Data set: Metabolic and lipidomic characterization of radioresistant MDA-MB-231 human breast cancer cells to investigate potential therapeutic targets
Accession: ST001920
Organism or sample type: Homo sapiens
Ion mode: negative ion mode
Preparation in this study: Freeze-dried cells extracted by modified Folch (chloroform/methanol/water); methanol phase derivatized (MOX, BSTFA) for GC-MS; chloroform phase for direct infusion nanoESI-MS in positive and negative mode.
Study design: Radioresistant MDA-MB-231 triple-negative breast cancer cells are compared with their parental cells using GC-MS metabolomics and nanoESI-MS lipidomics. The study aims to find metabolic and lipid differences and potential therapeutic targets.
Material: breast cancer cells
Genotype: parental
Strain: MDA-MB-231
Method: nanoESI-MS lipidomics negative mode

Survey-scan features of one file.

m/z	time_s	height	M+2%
1036.7	83	2.4e3	-
1059.1	83	2.4e3	-
721.6	83	2.2e3	-
622.3	83	2.2e3	-
634.5	83	2.1e3	-
1014.6	83	2.1e3	-
614.2	83	4.0e3	-
606.6	83	3.8e3	-
1068.3	83	2.8e3	-
1064.6	83	2.4e3	-
533.5	83	2.2e3	-
872.6	83	2.1e3	-
599.1	83	2.0e3	-
819.4	83	4.1e3	-
844.5	83	3.9e3	-
783.9	83	3.8e3	-
597.3	83	3.7e3	-
774.5	83	2.6e3	-
804.5	83	2.5e3	-
885.0	83	2.4e3	-
639.4	83	2.4e3	-
620.0	83	2.3e3	-
911.7	83	2.0e3	-
863.6	83	5.4e3	-
511.3	83	3.7e3	-
833.7	83	3.4e3	-
633.1	83	3.4e3	-
831.6	83	2.9e3	-
837.1	83	2.1e3	-
859.4	83	2.0e3	-
748.6	84	5.4e3	-
618.0	84	3.6e3	-
510.3	84	3.3e3	-
631.0	84	3.2e3	-
883.6	84	3.1e3	-
626.2	84	3.1e3	-
791.5	84	3.0e3	-
1012.6	84	2.8e3	-
634.2	84	2.6e3	-
838.5	84	2.5e3	-
750.5	84	2.5e3	-
1040.1	84	2.2e3	-
602.1	84	2.1e3	-
577.6	84	4.0e3	-
597.8	84	3.5e3	-
773.4	84	2.5e3	-
1062.5	84	2.2e3	-
622.2	84	2.1e3	-
550.3	84	4.0e3	-
810.0	84	3.9e3	-
576.3	84	3.2e3	-
831.9	84	3.1e3	-
889.7	84	3.1e3	-
1063.6	84	2.7e3	-
837.6	84	2.6e3	-
1062.5	84	2.1e3	-
719.6	84	4.3e3	-
809.2	84	4.0e3	-
816.4	84	2.8e3	-
830.7	84	2.4e3	-
623.1	84	2.3e3	-
641.1	84	2.2e3	-
1042.5	84	2.2e3	-
590.2	84	4.0e3	-
805.6	84	3.8e3	-
834.7	84	3.3e3	-
619.0	84	3.0e3	-
1037.4	84	2.4e3	-
1037.7	84	2.4e3	-
635.9	84	2.2e3	-
765.4	84	2.0e3	-
624.0	84	2.5e3	-
864.9	84	2.2e3	-
764.5	84	2.2e3	-
587.4	84	5.2e3	-
509.1	84	5.1e3	-
785.2	84	4.8e3	-
761.6	84	4.7e3	-
595.7	84	3.5e3	-
810.4	84	3.5e3	-
632.9	84	3.2e3	-
833.0	84	2.6e3	-
838.4	84	2.4e3	-
648.3	84	2.4e3	-
548.9	84	2.2e3	-
582.4	84	5.0e3	-
600.3	84	3.3e3	-
640.1	84	3.1e3	-
540.4	84	2.6e3	-
777.5	84	2.3e3	-
805.2	84	2.1e3	-
616.5	85	5.0e3	-
617.1	85	3.5e3	-
1065.7	85	3.2e3	-
888.8	85	3.0e3	-
630.0	85	2.6e3	-
598.5	85	2.6e3	-
641.7	85	2.4e3	-
549.7	85	2.3e3	-
633.9	85	2.3e3	-
